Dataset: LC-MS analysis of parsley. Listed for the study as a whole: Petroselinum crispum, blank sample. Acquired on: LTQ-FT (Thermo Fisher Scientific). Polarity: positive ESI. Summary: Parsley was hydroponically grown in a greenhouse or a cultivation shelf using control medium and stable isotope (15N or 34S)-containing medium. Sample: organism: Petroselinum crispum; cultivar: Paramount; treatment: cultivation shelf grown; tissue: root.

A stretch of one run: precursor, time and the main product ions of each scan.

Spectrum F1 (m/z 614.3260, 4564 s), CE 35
mz 193.197 intensity 44.8; mz 236.141 intensity 46.6; mz 286.166 intensity 43.1; mz 334.267 intensity 51.9; mz 359.182 intensity 64.3; mz 435.286 intensity 54.9; mz 471.700 intensity 74.3; mz 476.438 intensity 46.4; mz 483.472 intensity 50.1; mz 521.471 intensity 42.6; mz 539.398 intensity 49.5; mz 549.373 intensity 44.1; mz 555.070 intensity 90.7; mz 581.538 intensity 60.1; mz 595.480 intensity 100.0; mz 596.403 intensity 90.2; mz 597.651 intensity 51.9; mz 604.802 intensity 54.0

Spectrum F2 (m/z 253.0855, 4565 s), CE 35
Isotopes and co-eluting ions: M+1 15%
mz 129.027 intensity 11.5; mz 150.997 intensity 100.0; mz 167.209 intensity 4.3; mz 197.152 intensity 4.3; mz 211.250 intensity 5.6; mz 217.091 intensity 4.9; mz 225.171 intensity 12.0; mz 235.127 intensity 26.7; mz 238.139 intensity 13.3

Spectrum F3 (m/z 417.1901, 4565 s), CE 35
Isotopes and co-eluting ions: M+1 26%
mz 171.070 intensity 34.2; mz 199.171 intensity 35.4; mz 203.090 intensity 47.5; mz 213.130 intensity 37.5; mz 223.109 intensity 30.4; mz 227.148 intensity 52.7; mz 241.086 intensity 81.3; mz 245.093 intensity 83.8; mz 281.148 intensity 38.5; mz 293.173 intensity 31.7; mz 319.175 intensity 36.0; mz 329.213 intensity 89.9; mz 333.235 intensity 100.0; mz 334.145 intensity 29.9; mz 357.146 intensity 74.1; mz 389.262 intensity 58.6; mz 399.294 intensity 89.8; mz 400.260 intensity 37.7

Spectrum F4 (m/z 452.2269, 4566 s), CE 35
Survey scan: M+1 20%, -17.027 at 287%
mz 324.363 intensity 4.4; mz 360.277 intensity 4.6; mz 399.309 intensity 5.3; mz 417.226 intensity 72.8; mz 433.355 intensity 11.9; mz 434.224 intensity 12.3; mz 434.985 intensity 100.0

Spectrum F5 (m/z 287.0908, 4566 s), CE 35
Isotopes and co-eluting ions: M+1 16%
mz 203.016 intensity 100.0

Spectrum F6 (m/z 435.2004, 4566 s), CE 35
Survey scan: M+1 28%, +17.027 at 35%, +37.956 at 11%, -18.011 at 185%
mz 205.144 intensity 16.4; mz 245.151 intensity 11.9; mz 255.060 intensity 5.8; mz 259.242 intensity 13.5; mz 293.177 intensity 13.2; mz 309.167 intensity 56.0; mz 310.228 intensity 14.4; mz 339.376 intensity 12.9; mz 347.288 intensity 15.5; mz 348.242 intensity 8.3; mz 375.348 intensity 11.9; mz 389.199 intensity 7.3; mz 390.277 intensity 9.2; mz 403.250 intensity 18.3; mz 404.400 intensity 20.4; mz 407.245 intensity 6.7; mz 417.313 intensity 100.0; mz 418.250 intensity 74.6

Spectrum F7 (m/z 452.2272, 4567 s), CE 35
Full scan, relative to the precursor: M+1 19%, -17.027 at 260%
mz 399.281 intensity 5.5; mz 417.334 intensity 63.6; mz 433.431 intensity 10.1; mz 434.102 intensity 5.4; mz 434.943 intensity 100.0

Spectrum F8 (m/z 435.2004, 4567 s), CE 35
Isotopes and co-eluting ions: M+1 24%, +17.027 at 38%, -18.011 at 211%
mz 205.106 intensity 19.0; mz 245.210 intensity 17.9; mz 254.950 intensity 12.3; mz 259.160 intensity 12.8; mz 269.108 intensity 8.1; mz 293.213 intensity 13.9; mz 309.196 intensity 66.9; mz 310.227 intensity 13.3; mz 339.360 intensity 15.3; mz 347.257 intensity 27.2; mz 348.377 intensity 8.0; mz 371.103 intensity 7.7; mz 375.283 intensity 16.3; mz 389.316 intensity 9.6; mz 403.230 intensity 16.3; mz 404.336 intensity 13.4; mz 417.229 intensity 100.0; mz 418.284 intensity 89.5

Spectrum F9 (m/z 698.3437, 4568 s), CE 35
mz 359.221 intensity 36.7; mz 359.889 intensity 7.5; mz 391.407 intensity 8.8; mz 401.277 intensity 12.3; mz 423.396 intensity 5.6; mz 536.444 intensity 8.2; mz 551.439 intensity 21.9; mz 569.338 intensity 100.0; mz 617.352 intensity 41.4; mz 617.984 intensity 15.9; mz 623.387 intensity 18.0; mz 680.580 intensity 9.2

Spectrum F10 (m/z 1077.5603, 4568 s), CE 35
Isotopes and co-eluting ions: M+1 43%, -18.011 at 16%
mz 573.429 intensity 6.2; mz 579.706 intensity 5.8; mz 585.795 intensity 6.9; mz 623.400 intensity 6.1; mz 659.505 intensity 11.7; mz 671.705 intensity 7.4; mz 679.385 intensity 22.1; mz 696.037 intensity 6.3; mz 697.544 intensity 8.2; mz 753.615 intensity 71.4; mz 771.761 intensity 19.5; mz 807.675 intensity 5.9; mz 859.777 intensity 6.4; mz 861.543 intensity 11.6; mz 897.683 intensity 8.8; mz 915.605 intensity 100.0; mz 933.456 intensity 12.5; mz 950.003 intensity 7.0

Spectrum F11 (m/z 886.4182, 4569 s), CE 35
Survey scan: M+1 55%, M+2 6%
mz 530.202 intensity 74.9; mz 535.548 intensity 53.7; mz 586.475 intensity 59.1; mz 635.330 intensity 59.3; mz 661.829 intensity 48.4; mz 662.746 intensity 60.4; mz 709.738 intensity 30.1; mz 713.761 intensity 45.4; mz 719.629 intensity 48.6; mz 724.500 intensity 100.0; mz 756.506 intensity 42.6; mz 769.569 intensity 43.3; mz 770.581 intensity 30.9; mz 823.893 intensity 49.0; mz 841.620 intensity 31.4; mz 854.277 intensity 29.8; mz 867.649 intensity 72.3; mz 868.701 intensity 34.8

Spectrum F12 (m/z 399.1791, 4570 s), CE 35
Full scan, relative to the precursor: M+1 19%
mz 153.118 intensity 19.2; mz 166.994 intensity 28.1; mz 169.087 intensity 17.9; mz 181.138 intensity 27.1; mz 183.152 intensity 17.8; mz 185.092 intensity 22.0; mz 209.116 intensity 36.4; mz 223.106 intensity 61.4; mz 227.133 intensity 40.6; mz 241.194 intensity 100.0; mz 253.208 intensity 15.5; mz 281.287 intensity 23.4; mz 303.233 intensity 24.4; mz 311.200 intensity 46.0; mz 337.382 intensity 22.2; mz 339.178 intensity 34.7; mz 353.334 intensity 32.2; mz 381.221 intensity 72.6

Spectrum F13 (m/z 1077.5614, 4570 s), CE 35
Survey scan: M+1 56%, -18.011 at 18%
mz 567.512 intensity 12.4; mz 581.414 intensity 13.7; mz 661.612 intensity 25.6; mz 665.514 intensity 10.8; mz 669.248 intensity 11.8; mz 679.582 intensity 53.6; mz 689.744 intensity 13.5; mz 697.479 intensity 16.9; mz 753.669 intensity 100.0; mz 771.587 intensity 31.4; mz 795.818 intensity 15.0; mz 879.757 intensity 20.6; mz 897.519 intensity 14.7; mz 915.460 intensity 69.9; mz 916.219 intensity 11.8; mz 1023.459 intensity 11.9; mz 1032.473 intensity 12.9; mz 1059.595 intensity 35.7

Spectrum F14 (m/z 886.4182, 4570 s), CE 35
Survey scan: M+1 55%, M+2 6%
mz 435.343 intensity 30.7; mz 532.692 intensity 39.6; mz 549.724 intensity 34.0; mz 559.657 intensity 16.2; mz 562.487 intensity 22.9; mz 579.838 intensity 15.6; mz 615.001 intensity 18.7; mz 619.537 intensity 32.3; mz 690.539 intensity 15.8; mz 705.478 intensity 39.8; mz 733.547 intensity 19.9; mz 757.466 intensity 26.9; mz 812.411 intensity 35.7; mz 827.597 intensity 43.8; mz 850.498 intensity 66.5; mz 854.536 intensity 26.5; mz 868.342 intensity 65.1; mz 869.478 intensity 100.0

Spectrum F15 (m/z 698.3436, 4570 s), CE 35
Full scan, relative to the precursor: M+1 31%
mz 359.303 intensity 13.9; mz 391.412 intensity 6.7; mz 401.236 intensity 8.7; mz 423.317 intensity 6.4; mz 536.580 intensity 5.4; mz 551.474 intensity 23.8; mz 569.446 intensity 100.0; mz 617.571 intensity 20.1; mz 623.441 intensity 21.6; mz 679.619 intensity 4.1; mz 680.532 intensity 16.1

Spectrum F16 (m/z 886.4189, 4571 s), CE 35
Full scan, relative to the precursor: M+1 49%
mz 410.493 intensity 31.0; mz 558.300 intensity 39.3; mz 564.666 intensity 66.5; mz 567.297 intensity 65.1; mz 591.575 intensity 29.1; mz 619.539 intensity 49.2; mz 644.503 intensity 44.8; mz 667.429 intensity 38.1; mz 750.936 intensity 29.3; mz 768.444 intensity 38.6; mz 826.088 intensity 35.5; mz 835.346 intensity 92.3; mz 851.723 intensity 28.8; mz 854.966 intensity 87.9; mz 857.610 intensity 30.9; mz 863.972 intensity 43.1; mz 867.892 intensity 100.0; mz 868.738 intensity 74.6

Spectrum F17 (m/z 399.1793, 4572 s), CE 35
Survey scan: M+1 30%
mz 167.106 intensity 23.4; mz 169.074 intensity 18.6; mz 181.162 intensity 19.6; mz 185.117 intensity 19.2; mz 195.170 intensity 20.7; mz 209.214 intensity 35.2; mz 223.220 intensity 50.5; mz 227.095 intensity 37.7; mz 241.123 intensity 100.0; mz 253.108 intensity 21.0; mz 281.198 intensity 18.3; mz 303.169 intensity 24.6; mz 311.202 intensity 44.8; mz 329.159 intensity 17.4; mz 337.166 intensity 23.2; mz 339.258 intensity 25.4; mz 353.272 intensity 36.6; mz 381.284 intensity 64.7

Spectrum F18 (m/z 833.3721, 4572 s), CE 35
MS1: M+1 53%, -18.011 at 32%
mz 485.431 intensity 5.1; mz 531.406 intensity 5.9; mz 585.383 intensity 6.0; mz 603.506 intensity 34.3; mz 619.406 intensity 6.2; mz 643.542 intensity 6.1; mz 657.474 intensity 26.7; mz 658.468 intensity 6.2; mz 661.452 intensity 19.9; mz 705.334 intensity 9.5; mz 707.430 intensity 8.0; mz 732.448 intensity 4.7; mz 735.469 intensity 4.9; mz 745.643 intensity 6.6; mz 773.493 intensity 44.2; mz 797.487 intensity 7.4; mz 805.504 intensity 21.3; mz 815.392 intensity 100.0

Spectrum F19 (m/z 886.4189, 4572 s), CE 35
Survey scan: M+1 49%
mz 622.543 intensity 27.6; mz 669.813 intensity 31.5; mz 676.434 intensity 20.6; mz 684.443 intensity 22.8; mz 693.437 intensity 28.8; mz 758.317 intensity 27.6; mz 774.364 intensity 22.2; mz 775.540 intensity 21.6; mz 795.507 intensity 24.6; mz 803.887 intensity 34.7; mz 823.253 intensity 36.5; mz 843.023 intensity 35.7; mz 843.750 intensity 23.2; mz 854.338 intensity 43.1; mz 858.305 intensity 42.6; mz 863.835 intensity 30.3; mz 868.628 intensity 55.4; mz 869.567 intensity 100.0

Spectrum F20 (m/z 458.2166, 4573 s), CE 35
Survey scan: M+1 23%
mz 286.216 intensity 100.0; mz 360.163 intensity 17.9; mz 370.334 intensity 4.7; mz 398.261 intensity 13.4; mz 416.322 intensity 4.6; mz 440.387 intensity 4.5

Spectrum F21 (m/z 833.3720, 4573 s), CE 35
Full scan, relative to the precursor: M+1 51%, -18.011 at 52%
mz 585.492 intensity 6.3; mz 603.550 intensity 43.5; mz 619.611 intensity 7.7; mz 639.595 intensity 7.5; mz 643.342 intensity 9.6; mz 657.416 intensity 32.5; mz 661.418 intensity 25.0; mz 705.563 intensity 7.9; mz 707.496 intensity 17.7; mz 715.573 intensity 10.4; mz 721.374 intensity 5.8; mz 735.512 intensity 5.8; mz 745.507 intensity 9.7; mz 773.514 intensity 52.3; mz 787.635 intensity 8.4; mz 797.496 intensity 8.1; mz 805.478 intensity 19.7; mz 815.430 intensity 100.0

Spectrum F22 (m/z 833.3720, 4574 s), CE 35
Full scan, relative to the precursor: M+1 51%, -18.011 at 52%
mz 601.510 intensity 9.0; mz 603.488 intensity 36.8; mz 604.450 intensity 17.0; mz 619.159 intensity 9.1; mz 639.471 intensity 9.2; mz 643.493 intensity 10.8; mz 657.490 intensity 42.1; mz 658.476 intensity 18.3; mz 661.497 intensity 22.4; mz 662.550 intensity 12.7; mz 705.303 intensity 14.9; mz 707.368 intensity 11.5; mz 735.422 intensity 10.6; mz 773.505 intensity 54.6; mz 774.465 intensity 27.4; mz 805.464 intensity 18.6; mz 815.516 intensity 100.0; mz 816.475 intensity 44.7

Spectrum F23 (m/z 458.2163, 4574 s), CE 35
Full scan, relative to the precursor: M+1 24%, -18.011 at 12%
mz 286.233 intensity 100.0; mz 360.258 intensity 22.1; mz 370.388 intensity 5.7; mz 398.247 intensity 14.9; mz 416.279 intensity 5.7; mz 430.317 intensity 4.7; mz 440.271 intensity 4.6

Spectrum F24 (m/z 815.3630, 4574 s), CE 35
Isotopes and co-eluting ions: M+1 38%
mz 541.399 intensity 21.2; mz 585.525 intensity 28.2; mz 601.381 intensity 28.3; mz 615.508 intensity 14.5; mz 625.458 intensity 18.1; mz 639.484 intensity 55.3; mz 640.520 intensity 19.1; mz 643.396 intensity 60.4; mz 687.341 intensity 19.5; mz 689.479 intensity 19.6; mz 717.453 intensity 24.6; mz 727.528 intensity 33.4; mz 731.442 intensity 13.7; mz 755.413 intensity 100.0; mz 769.470 intensity 12.8; mz 787.532 intensity 34.4; mz 796.973 intensity 18.5; mz 797.631 intensity 61.9

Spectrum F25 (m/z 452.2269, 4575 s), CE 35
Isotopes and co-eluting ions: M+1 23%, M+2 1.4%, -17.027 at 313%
mz 417.166 intensity 41.0; mz 418.271 intensity 16.2; mz 433.924 intensity 7.1; mz 434.964 intensity 100.0; mz 436.040 intensity 20.2

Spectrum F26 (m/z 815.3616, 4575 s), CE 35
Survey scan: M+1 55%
mz 467.497 intensity 14.8; mz 583.547 intensity 16.7; mz 585.364 intensity 33.3; mz 601.445 intensity 40.1; mz 615.499 intensity 16.4; mz 625.461 intensity 46.0; mz 639.493 intensity 73.8; mz 640.535 intensity 14.9; mz 643.427 intensity 82.7; mz 687.411 intensity 23.0; mz 689.455 intensity 31.2; mz 717.552 intensity 22.3; mz 727.473 intensity 65.5; mz 731.538 intensity 29.1; mz 755.464 intensity 84.0; mz 769.540 intensity 15.4; mz 787.600 intensity 41.8; mz 797.479 intensity 100.0

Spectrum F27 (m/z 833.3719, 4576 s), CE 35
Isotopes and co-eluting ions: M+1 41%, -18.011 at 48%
mz 603.505 intensity 43.2; mz 604.494 intensity 16.0; mz 639.410 intensity 9.5; mz 657.456 intensity 34.2; mz 658.533 intensity 16.5; mz 661.497 intensity 24.4; mz 662.534 intensity 9.3; mz 705.437 intensity 16.0; mz 707.334 intensity 10.4; mz 715.525 intensity 9.5; mz 735.449 intensity 10.6; mz 745.504 intensity 8.9; mz 773.562 intensity 46.5; mz 774.582 intensity 20.5; mz 797.372 intensity 12.9; mz 805.459 intensity 21.1; mz 815.485 intensity 100.0; mz 816.545 intensity 40.3

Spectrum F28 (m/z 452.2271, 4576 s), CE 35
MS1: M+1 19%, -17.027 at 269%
mz 399.139 intensity 5.2; mz 417.203 intensity 49.2; mz 418.203 intensity 31.7; mz 434.288 intensity 31.2; mz 435.072 intensity 100.0; mz 436.061 intensity 39.3

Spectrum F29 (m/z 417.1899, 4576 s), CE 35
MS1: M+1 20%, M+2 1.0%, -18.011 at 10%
mz 204.095 intensity 37.3; mz 214.139 intensity 32.4; mz 228.131 intensity 41.3; mz 242.220 intensity 62.2; mz 245.145 intensity 39.3; mz 246.180 intensity 88.3; mz 282.228 intensity 29.6; mz 294.136 intensity 32.5; mz 320.152 intensity 33.5; mz 322.240 intensity 32.9; mz 330.230 intensity 88.7; mz 333.166 intensity 32.3; mz 334.129 intensity 89.7; mz 335.221 intensity 31.2; mz 358.241 intensity 69.9; mz 390.312 intensity 66.1; mz 400.286 intensity 100.0; mz 401.308 intensity 45.6

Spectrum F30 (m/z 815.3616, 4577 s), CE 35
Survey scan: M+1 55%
mz 585.419 intensity 38.0; mz 587.476 intensity 18.7; mz 601.335 intensity 36.8; mz 602.385 intensity 21.9; mz 625.474 intensity 44.4; mz 626.559 intensity 18.5; mz 639.480 intensity 56.5; mz 640.488 intensity 46.4; mz 643.506 intensity 60.7; mz 644.433 intensity 36.6; mz 689.452 intensity 18.3; mz 727.415 intensity 48.8; mz 728.514 intensity 18.8; mz 755.509 intensity 72.3; mz 756.565 intensity 65.0; mz 787.490 intensity 31.7; mz 797.500 intensity 100.0; mz 798.464 intensity 61.4

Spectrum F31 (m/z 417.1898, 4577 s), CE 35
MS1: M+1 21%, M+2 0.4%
mz 157.062 intensity 36.6; mz 169.079 intensity 33.3; mz 199.175 intensity 37.7; mz 203.117 intensity 64.7; mz 213.093 intensity 38.7; mz 215.000 intensity 30.3; mz 223.195 intensity 29.1; mz 227.113 intensity 40.1; mz 241.245 intensity 77.4; mz 245.154 intensity 66.1; mz 281.219 intensity 27.8; mz 293.241 intensity 38.5; mz 319.194 intensity 37.1; mz 329.266 intensity 46.5; mz 333.124 intensity 100.0; mz 357.182 intensity 53.1; mz 389.254 intensity 59.2; mz 399.241 intensity 80.5

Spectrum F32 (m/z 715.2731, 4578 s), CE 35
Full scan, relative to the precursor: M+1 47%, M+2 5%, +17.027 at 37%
mz 317.009 intensity 18.1; mz 452.481 intensity 12.7; mz 464.283 intensity 16.4; mz 483.272 intensity 12.3; mz 485.305 intensity 18.3; mz 559.550 intensity 17.5; mz 567.402 intensity 29.2; mz 568.302 intensity 16.1; mz 585.525 intensity 37.9; mz 586.838 intensity 28.4; mz 589.446 intensity 20.1; mz 601.388 intensity 14.6; mz 608.952 intensity 20.1; mz 655.456 intensity 51.3; mz 659.322 intensity 13.3; mz 696.617 intensity 100.0; mz 697.558 intensity 82.9; mz 698.791 intensity 18.7

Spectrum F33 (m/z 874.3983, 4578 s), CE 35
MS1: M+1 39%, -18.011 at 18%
mz 472.367 intensity 10.8; mz 643.759 intensity 5.4; mz 644.567 intensity 46.6; mz 684.609 intensity 5.4; mz 697.998 intensity 5.2; mz 698.633 intensity 10.8; mz 702.562 intensity 13.9; mz 746.595 intensity 8.0; mz 756.586 intensity 5.4; mz 768.622 intensity 5.8; mz 786.625 intensity 14.7; mz 796.430 intensity 6.5; mz 814.506 intensity 90.4; mz 815.490 intensity 10.2; mz 828.513 intensity 6.1; mz 832.645 intensity 5.4; mz 846.692 intensity 9.3; mz 856.550 intensity 100.0

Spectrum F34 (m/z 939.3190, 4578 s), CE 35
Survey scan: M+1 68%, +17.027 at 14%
mz 445.444 intensity 39.8; mz 543.238 intensity 21.2; mz 635.301 intensity 65.6; mz 663.187 intensity 25.4; mz 673.642 intensity 34.4; mz 756.566 intensity 25.8; mz 773.042 intensity 77.7; mz 786.232 intensity 40.6; mz 793.688 intensity 25.2; mz 811.885 intensity 21.3; mz 818.494 intensity 28.6; mz 819.196 intensity 20.9; mz 826.238 intensity 19.2; mz 847.453 intensity 54.0; mz 902.863 intensity 28.3; mz 916.596 intensity 70.3; mz 921.644 intensity 53.3; mz 922.582 intensity 100.0

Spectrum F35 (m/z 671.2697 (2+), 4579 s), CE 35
mz 454.257 intensity 100.0; mz 454.866 intensity 7.2

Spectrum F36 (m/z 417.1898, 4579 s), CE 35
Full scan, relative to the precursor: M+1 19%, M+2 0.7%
mz 157.115 intensity 36.3; mz 169.017 intensity 32.3; mz 171.159 intensity 38.7; mz 185.109 intensity 37.3; mz 199.116 intensity 37.2; mz 203.186 intensity 53.9; mz 213.235 intensity 40.1; mz 223.184 intensity 35.1; mz 227.142 intensity 47.3; mz 241.151 intensity 64.0; mz 245.218 intensity 60.8; mz 281.124 intensity 34.3; mz 319.226 intensity 49.9; mz 329.195 intensity 60.6; mz 333.166 intensity 100.0; mz 357.244 intensity 51.5; mz 389.408 intensity 38.6; mz 399.328 intensity 85.4

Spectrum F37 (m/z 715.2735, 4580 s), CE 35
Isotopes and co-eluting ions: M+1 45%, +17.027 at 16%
mz 375.370 intensity 24.9; mz 439.654 intensity 26.9; mz 447.231 intensity 20.1; mz 473.336 intensity 52.7; mz 498.075 intensity 26.5; mz 506.602 intensity 24.0; mz 524.394 intensity 22.1; mz 540.568 intensity 24.3; mz 570.021 intensity 19.5; mz 575.289 intensity 21.5; mz 585.434 intensity 20.2; mz 586.466 intensity 49.0; mz 655.499 intensity 29.8; mz 669.041 intensity 24.8; mz 680.221 intensity 20.2; mz 683.821 intensity 43.2; mz 697.078 intensity 100.0; mz 697.777 intensity 50.2

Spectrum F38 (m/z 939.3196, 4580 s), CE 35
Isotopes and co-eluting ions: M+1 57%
mz 467.300 intensity 24.5; mz 488.864 intensity 26.8; mz 495.430 intensity 24.7; mz 513.075 intensity 23.4; mz 522.677 intensity 24.5; mz 569.308 intensity 33.6; mz 615.254 intensity 32.1; mz 692.267 intensity 34.4; mz 793.817 intensity 55.3; mz 810.611 intensity 52.6; mz 819.170 intensity 49.5; mz 844.799 intensity 20.7; mz 877.398 intensity 20.8; mz 894.874 intensity 24.4; mz 897.031 intensity 21.2; mz 912.666 intensity 22.5; mz 921.361 intensity 100.0; mz 922.538 intensity 94.7

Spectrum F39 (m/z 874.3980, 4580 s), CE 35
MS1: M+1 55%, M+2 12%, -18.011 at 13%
mz 472.518 intensity 7.5; mz 584.534 intensity 5.3; mz 626.551 intensity 4.9; mz 644.439 intensity 48.0; mz 698.546 intensity 12.7; mz 702.469 intensity 13.9; mz 746.439 intensity 10.3; mz 748.439 intensity 5.5; mz 762.487 intensity 5.3; mz 768.620 intensity 5.6; mz 786.519 intensity 10.4; mz 796.511 intensity 6.1; mz 814.558 intensity 68.0; mz 828.586 intensity 6.7; mz 832.638 intensity 9.0; mz 838.678 intensity 5.1; mz 846.609 intensity 6.2; mz 856.586 intensity 100.0

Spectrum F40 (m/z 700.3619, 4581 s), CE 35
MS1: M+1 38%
mz 375.361 intensity 12.5; mz 409.321 intensity 6.8; mz 424.394 intensity 4.5; mz 425.204 intensity 4.3; mz 450.328 intensity 4.4; mz 535.380 intensity 6.2; mz 539.513 intensity 4.9; mz 553.348 intensity 100.0; mz 569.479 intensity 17.2; mz 570.396 intensity 77.5; mz 571.366 intensity 54.5; mz 607.381 intensity 14.1; mz 624.462 intensity 13.8; mz 625.482 intensity 17.2; mz 681.454 intensity 40.4; mz 682.541 intensity 41.3

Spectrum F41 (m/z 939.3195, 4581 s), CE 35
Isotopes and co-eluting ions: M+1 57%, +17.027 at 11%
mz 355.438 intensity 20.9; mz 359.393 intensity 54.4; mz 399.411 intensity 21.8; mz 520.518 intensity 34.7; mz 589.480 intensity 21.4; mz 618.412 intensity 25.7; mz 621.535 intensity 27.7; mz 721.202 intensity 83.8; mz 787.143 intensity 37.8; mz 791.990 intensity 25.9; mz 801.207 intensity 100.0; mz 866.719 intensity 26.9; mz 878.832 intensity 31.2; mz 880.431 intensity 28.1; mz 889.665 intensity 21.4; mz 892.369 intensity 30.2; mz 910.630 intensity 21.3; mz 920.111 intensity 75.4

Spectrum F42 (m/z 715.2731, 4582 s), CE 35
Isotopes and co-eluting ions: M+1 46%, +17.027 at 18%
mz 399.215 intensity 18.7; mz 409.316 intensity 34.6; mz 443.539 intensity 15.0; mz 466.252 intensity 10.9; mz 473.515 intensity 11.7; mz 485.106 intensity 13.6; mz 490.146 intensity 12.5; mz 522.413 intensity 11.6; mz 569.424 intensity 19.0; mz 584.263 intensity 13.1; mz 586.307 intensity 15.1; mz 587.370 intensity 39.5; mz 653.348 intensity 11.7; mz 655.892 intensity 12.5; mz 669.465 intensity 12.4; mz 680.553 intensity 11.3; mz 697.514 intensity 100.0; mz 698.534 intensity 44.5

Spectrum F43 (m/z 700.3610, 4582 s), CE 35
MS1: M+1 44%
mz 375.412 intensity 12.7; mz 392.294 intensity 4.0; mz 393.451 intensity 4.0; mz 409.262 intensity 6.3; mz 425.429 intensity 4.2; mz 450.181 intensity 4.3; mz 553.391 intensity 100.0; mz 569.287 intensity 12.8; mz 570.412 intensity 63.4; mz 571.459 intensity 52.8; mz 607.504 intensity 11.1; mz 624.519 intensity 13.2; mz 625.555 intensity 15.4; mz 681.513 intensity 38.4; mz 682.547 intensity 44.5

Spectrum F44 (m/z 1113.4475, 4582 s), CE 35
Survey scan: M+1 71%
mz 575.436 intensity 16.5; mz 699.546 intensity 14.3; mz 723.381 intensity 30.1; mz 725.550 intensity 35.7; mz 741.479 intensity 38.9; mz 743.532 intensity 13.6; mz 751.410 intensity 24.2; mz 769.484 intensity 34.5; mz 873.517 intensity 13.8; mz 891.599 intensity 14.5; mz 919.446 intensity 100.0; mz 937.616 intensity 68.6; mz 989.040 intensity 14.1; mz 1053.595 intensity 21.6; mz 1067.595 intensity 13.6; mz 1069.489 intensity 26.1; mz 1085.579 intensity 45.3; mz 1095.574 intensity 31.9

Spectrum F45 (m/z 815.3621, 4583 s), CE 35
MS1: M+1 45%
mz 585.488 intensity 37.6; mz 601.459 intensity 39.3; mz 602.539 intensity 24.8; mz 625.348 intensity 35.1; mz 639.448 intensity 62.3; mz 640.451 intensity 38.7; mz 643.549 intensity 64.9; mz 687.345 intensity 26.7; mz 689.501 intensity 22.0; mz 727.459 intensity 49.7; mz 728.483 intensity 24.4; mz 731.489 intensity 26.0; mz 755.493 intensity 81.4; mz 756.502 intensity 48.7; mz 787.536 intensity 34.8; mz 788.468 intensity 26.5; mz 797.484 intensity 100.0; mz 798.519 intensity 55.0

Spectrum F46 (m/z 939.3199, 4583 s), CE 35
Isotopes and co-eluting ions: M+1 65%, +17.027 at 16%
mz 441.275 intensity 30.2; mz 512.546 intensity 32.2; mz 567.024 intensity 42.2; mz 617.401 intensity 30.0; mz 699.640 intensity 41.2; mz 773.579 intensity 50.0; mz 791.106 intensity 64.7; mz 800.734 intensity 34.0; mz 807.600 intensity 40.6; mz 810.562 intensity 66.6; mz 818.168 intensity 71.6; mz 840.549 intensity 46.2; mz 845.488 intensity 36.2; mz 864.137 intensity 43.0; mz 902.162 intensity 51.0; mz 907.497 intensity 34.1; mz 920.500 intensity 100.0; mz 921.439 intensity 82.0

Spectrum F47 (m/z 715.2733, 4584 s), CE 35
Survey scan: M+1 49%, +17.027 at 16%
mz 225.227 intensity 20.2; mz 399.181 intensity 42.6; mz 409.385 intensity 51.1; mz 423.513 intensity 23.3; mz 485.572 intensity 31.6; mz 525.393 intensity 20.7; mz 561.693 intensity 22.8; mz 567.413 intensity 30.5; mz 569.527 intensity 44.3; mz 587.129 intensity 93.7; mz 589.405 intensity 22.3; mz 597.819 intensity 24.7; mz 628.498 intensity 34.0; mz 641.752 intensity 21.7; mz 655.401 intensity 34.6; mz 688.639 intensity 19.9; mz 697.455 intensity 100.0; mz 698.477 intensity 94.7

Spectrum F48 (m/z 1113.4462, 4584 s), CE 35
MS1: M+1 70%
mz 575.394 intensity 19.7; mz 601.425 intensity 19.4; mz 695.619 intensity 26.0; mz 697.518 intensity 21.9; mz 723.492 intensity 42.7; mz 725.535 intensity 47.1; mz 741.378 intensity 44.5; mz 743.395 intensity 39.9; mz 751.410 intensity 32.4; mz 769.425 intensity 52.6; mz 891.495 intensity 28.3; mz 919.481 intensity 100.0; mz 936.863 intensity 19.8; mz 937.571 intensity 88.4; mz 1067.632 intensity 23.5; mz 1069.563 intensity 27.0; mz 1085.458 intensity 49.0; mz 1095.391 intensity 36.0

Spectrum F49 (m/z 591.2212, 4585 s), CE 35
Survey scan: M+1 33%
mz 175.098 intensity 5.5; mz 189.121 intensity 15.8; mz 201.014 intensity 4.9; mz 203.128 intensity 19.7; mz 205.091 intensity 16.6; mz 247.102 intensity 100.0; mz 295.248 intensity 14.3; mz 325.273 intensity 6.7; mz 327.221 intensity 51.1; mz 572.509 intensity 6.9; mz 573.346 intensity 5.5

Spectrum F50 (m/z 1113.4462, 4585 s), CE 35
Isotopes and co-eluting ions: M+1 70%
mz 575.320 intensity 29.9; mz 699.505 intensity 20.7; mz 723.384 intensity 21.0; mz 725.425 intensity 54.8; mz 741.479 intensity 58.1; mz 743.533 intensity 22.8; mz 751.442 intensity 23.0; mz 769.471 intensity 37.1; mz 919.496 intensity 100.0; mz 920.498 intensity 41.2; mz 937.498 intensity 65.7; mz 938.664 intensity 34.4; mz 989.369 intensity 22.2; mz 1067.513 intensity 24.2; mz 1085.441 intensity 44.3; mz 1086.684 intensity 25.7; mz 1095.467 intensity 44.9; mz 1096.669 intensity 22.2

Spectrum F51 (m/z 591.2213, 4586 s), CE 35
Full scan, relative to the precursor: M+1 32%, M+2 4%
mz 175.050 intensity 4.4; mz 189.108 intensity 15.5; mz 201.131 intensity 5.6; mz 203.127 intensity 16.8; mz 205.074 intensity 19.8; mz 247.087 intensity 100.0; mz 295.243 intensity 8.8; mz 325.111 intensity 5.6; mz 327.164 intensity 56.9; mz 572.892 intensity 7.0

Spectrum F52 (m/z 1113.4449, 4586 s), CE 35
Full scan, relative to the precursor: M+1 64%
mz 699.527 intensity 18.0; mz 723.356 intensity 37.0; mz 724.817 intensity 27.5; mz 725.492 intensity 29.1; mz 741.396 intensity 33.7; mz 742.456 intensity 18.1; mz 743.496 intensity 27.8; mz 751.476 intensity 22.1; mz 769.373 intensity 27.6; mz 919.441 intensity 100.0; mz 920.614 intensity 32.8; mz 937.521 intensity 64.7; mz 938.489 intensity 31.0; mz 1067.537 intensity 18.3; mz 1070.575 intensity 15.6; mz 1085.477 intensity 43.5; mz 1086.609 intensity 29.7; mz 1095.439 intensity 34.9

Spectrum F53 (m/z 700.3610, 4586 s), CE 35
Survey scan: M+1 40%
mz 375.380 intensity 14.3; mz 393.302 intensity 4.9; mz 450.304 intensity 4.3; mz 535.436 intensity 4.1; mz 536.488 intensity 4.4; mz 553.414 intensity 100.0; mz 554.449 intensity 27.9; mz 571.442 intensity 33.5; mz 572.414 intensity 10.7; mz 607.426 intensity 10.3; mz 608.512 intensity 4.9; mz 625.380 intensity 10.0; mz 682.415 intensity 36.2; mz 683.399 intensity 14.2

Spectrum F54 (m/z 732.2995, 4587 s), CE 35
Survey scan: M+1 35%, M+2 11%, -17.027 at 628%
mz 371.244 intensity 28.3; mz 487.831 intensity 22.1; mz 500.559 intensity 26.6; mz 552.386 intensity 36.8; mz 555.045 intensity 22.7; mz 567.302 intensity 40.9; mz 584.479 intensity 91.5; mz 585.535 intensity 20.6; mz 615.561 intensity 22.6; mz 643.740 intensity 60.1; mz 666.913 intensity 20.0; mz 671.536 intensity 37.4; mz 675.549 intensity 34.3; mz 695.440 intensity 21.5; mz 699.324 intensity 22.7; mz 700.587 intensity 20.0; mz 713.532 intensity 65.4; mz 714.451 intensity 100.0

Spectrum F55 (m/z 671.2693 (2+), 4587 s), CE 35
mz 454.295 intensity 100.0

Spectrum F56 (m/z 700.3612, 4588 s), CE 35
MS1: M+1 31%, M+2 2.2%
mz 375.378 intensity 15.1; mz 409.354 intensity 5.2; mz 535.513 intensity 4.3; mz 536.396 intensity 4.3; mz 553.409 intensity 100.0; mz 554.425 intensity 14.4; mz 571.349 intensity 37.8; mz 572.476 intensity 8.1; mz 607.444 intensity 11.7; mz 625.401 intensity 9.4; mz 682.408 intensity 40.8; mz 683.516 intensity 8.2

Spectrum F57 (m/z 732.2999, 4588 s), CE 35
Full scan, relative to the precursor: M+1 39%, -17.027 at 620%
mz 407.279 intensity 27.2; mz 415.183 intensity 27.7; mz 466.442 intensity 18.2; mz 501.549 intensity 32.0; mz 515.161 intensity 19.2; mz 583.390 intensity 46.3; mz 584.978 intensity 100.0; mz 602.344 intensity 32.6; mz 643.625 intensity 49.0; mz 671.544 intensity 34.6; mz 678.380 intensity 27.6; mz 688.644 intensity 20.5; mz 696.023 intensity 20.9; mz 696.663 intensity 18.0; mz 699.461 intensity 28.3; mz 700.266 intensity 67.7; mz 713.604 intensity 82.2; mz 714.601 intensity 65.6

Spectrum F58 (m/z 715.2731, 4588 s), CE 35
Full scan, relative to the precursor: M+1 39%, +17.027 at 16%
mz 310.235 intensity 14.0; mz 381.851 intensity 14.2; mz 391.284 intensity 14.4; mz 399.458 intensity 28.2; mz 437.274 intensity 17.8; mz 443.420 intensity 27.8; mz 472.510 intensity 13.5; mz 494.345 intensity 15.5; mz 551.570 intensity 16.9; mz 569.405 intensity 75.1; mz 570.359 intensity 43.3; mz 587.414 intensity 40.0; mz 588.456 intensity 26.1; mz 601.217 intensity 18.2; mz 657.405 intensity 24.0; mz 689.857 intensity 15.8; mz 698.405 intensity 100.0; mz 699.356 intensity 36.7

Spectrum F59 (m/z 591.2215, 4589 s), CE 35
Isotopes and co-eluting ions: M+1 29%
mz 175.122 intensity 8.1; mz 189.015 intensity 12.9; mz 201.103 intensity 4.7; mz 203.071 intensity 21.1; mz 204.181 intensity 4.2; mz 205.095 intensity 17.7; mz 247.095 intensity 100.0; mz 248.091 intensity 16.3; mz 295.221 intensity 10.7; mz 325.137 intensity 5.3; mz 327.195 intensity 58.3; mz 328.208 intensity 14.5; mz 573.277 intensity 12.5; mz 574.294 intensity 6.6

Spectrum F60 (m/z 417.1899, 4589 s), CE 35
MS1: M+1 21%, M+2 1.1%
mz 157.004 intensity 28.8; mz 204.046 intensity 27.9; mz 228.111 intensity 36.2; mz 241.195 intensity 33.7; mz 242.128 intensity 55.8; mz 246.168 intensity 72.3; mz 282.165 intensity 27.0; mz 294.198 intensity 32.2; mz 320.224 intensity 26.8; mz 329.298 intensity 30.7; mz 330.243 intensity 100.0; mz 333.123 intensity 28.5; mz 334.181 intensity 95.8; mz 335.207 intensity 30.7; mz 358.303 intensity 86.8; mz 390.292 intensity 62.0; mz 400.204 intensity 94.3; mz 401.341 intensity 62.6
